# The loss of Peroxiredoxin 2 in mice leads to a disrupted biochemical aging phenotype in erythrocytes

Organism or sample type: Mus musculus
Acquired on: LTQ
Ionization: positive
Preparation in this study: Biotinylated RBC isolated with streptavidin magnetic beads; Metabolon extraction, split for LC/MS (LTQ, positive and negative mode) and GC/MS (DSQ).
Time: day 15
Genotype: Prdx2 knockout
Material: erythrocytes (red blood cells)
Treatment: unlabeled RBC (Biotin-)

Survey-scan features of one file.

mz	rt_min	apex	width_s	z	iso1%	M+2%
214.1	1.99	1.4e4	21	-	-	-
184.1	2.00	3.0e4	3	-	-	-
115.2	2.02	1.7e4	21	-	-	-
276.2	2.03	1.5e4	2	-	-	-
411.1	2.04	1.3e4	10	-	-	-
527.0	2.04	9.5e3	3	1	24	-
242.1	2.05	2.9e4	2	-	-	-
354.2	2.05	2.9e4	12	-	-	-
445.1	2.06	3.5e4	2	1	35	11
225.1	2.08	4.3e4	2	-	-	-
203.0	2.08	1.8e4	21	-	-	-
293.2	2.08	1.0e4	3	-	-	-
411.8	2.08	9.0e3	7	-	-	-
208.1	2.09	1.4e4	20	-	-	-
229.1	2.12	1.9e4	3	-	-	-
230.1	2.12	1.3e4	20	-	-	-
279.9	2.12	7.0e4	4	1	11	-
434.5	2.12	9.5e3	5	1	34	-
433.8	2.14	2.4e4	4	-	-	-
284.1	2.14	1.4e4	2	-	-	-
402.3	2.14	1.1e4	2	-	-	-
146.1	2.17	5.2e4	2	-	-	-
278.3	2.17	1.4e4	9	-	-	-
202.0	2.18	2.6e4	43	-	-	-
411.0	2.18	1.5e4	6	-	-	-
300.3	2.19	3.7e4	2	1	18	-
190.0	2.19	1.9e4	21	-	-	-
599.4	2.19	1.3e4	2	1	41	-
113.2	2.20	9.4e3	21	-	-	-
340.9	2.21	1.5e4	2	-	-	-
355.0	2.21	1.1e4	4	-	-	-
232.1	2.22	4.9e4	2	-	-	-
604.0	2.22	2.2e4	2	1	38	-
517.9	2.22	1.7e4	2	1	52	-
258.1	2.22	1.6e4	5	-	-	-
309.0	2.22	9.8e3	3	-	-	-
318.1	2.22	1.8e4	2	1	32	25
312.1	2.22	1.6e4	2	-	-	-
310.1	2.22	1.4e4	2	-	-	-
316.0	2.22	1.4e4	2	-	-	-
376.2	2.22	8.9e3	2	1	39	-
417.2	2.23	2.0e4	2	-	-	-
343.9	2.23	1.2e4	2	-	-	-
255.3	2.24	1.6e4	5	-	-	-
269.1	2.24	1.0e4	3	-	-	-
278.3	2.25	1.1e4	3	-	-	-
323.3	2.25	9.3e3	10	-	-	-
253.1	2.26	1.1e4	4	-	-	-
410.6	2.26	1.0e4	5	-	-	-
261.1	2.26	9.7e3	3	-	-	-
275.1	2.27	3.9e4	2	1	26	-
445.1	2.27	2.7e4	3	-	-	-
164.0	2.28	5.3e4	45	-	-	-
284.1	2.28	2.7e4	2	-	-	-
159.1	2.28	2.1e4	66	-	-	-
289.1	2.28	1.6e4	2	-	-	-
239.2	2.29	2.0e4	8	-	-	-
245.1	2.29	1.9e4	5	-	-	-
328.8	2.29	9.3e3	7	-	-	-
244.0	2.30	2.7e4	2	-	-	-
241.1	2.30	1.7e4	6	-	-	-
141.2	2.30	1.3e4	45	-	-	-
148.2	2.31	2.6e4	24	-	-	-
295.2	2.31	1.1e4	9	-	-	-
121.1	2.32	5.7e4	21	-	-	-
300.3	2.32	4.4e4	2	-	-	-
599.4	2.32	1.2e4	1	-	-	-
411.3	2.33	1.1e4	4	-	-	-
286.1	2.33	1.1e4	7	-	-	-
445.1	2.34	3.4e4	2	-	-	-
246.0	2.34	2.3e4	6	-	-	-
368.1	2.34	1.7e4	2	1	37	-
194.1	2.36	2.3e4	64	-	-	-
283.1	2.36	1.1e4	9	-	-	-
434.2	2.37	4.1e4	2	1	21	8
260.0	2.39	1.9e4	4	-	-	-
445.1	2.39	4.3e4	4	1	21	11
209.0	2.39	2.1e4	19	-	-	-
328.1	2.39	1.1e4	2	-	-	-
410.9	2.41	1.6e4	11	-	-	-
179.1	2.42	2.2e4	23	-	-	-
193.1	2.42	1.6e4	24	-	-	-
180.1	2.42	4.5e4	66	-	-	-
218.0	2.43	2.2e4	23	-	-	-
278.3	2.43	1.7e4	16	-	-	-
445.1	2.45	5.1e4	2	1	29	8
295.1	2.45	1.1e4	7	-	-	-
468.0	2.45	4.4e4	2	1	28	18
272.1	2.45	1.4e4	2	-	-	-
336.8	2.45	1.1e4	5	-	-	-
286.9	2.46	2.3e4	2	-	-	-
222.0	2.46	1.3e4	23	-	-	-
572.2	2.46	1.1e4	2	-	-	-
416.2	2.47	1.8e4	3	-	-	-
227.1	2.48	3.3e4	2	-	-	-
261.1	2.48	1.8e4	2	-	-	-
329.2	2.48	1.5e4	15	-	-	-
264.0	2.48	1.1e4	9	-	-	-
410.5	2.48	1.0e4	5	-	-	-
300.1	2.49	6.8e4	2	1	31	-
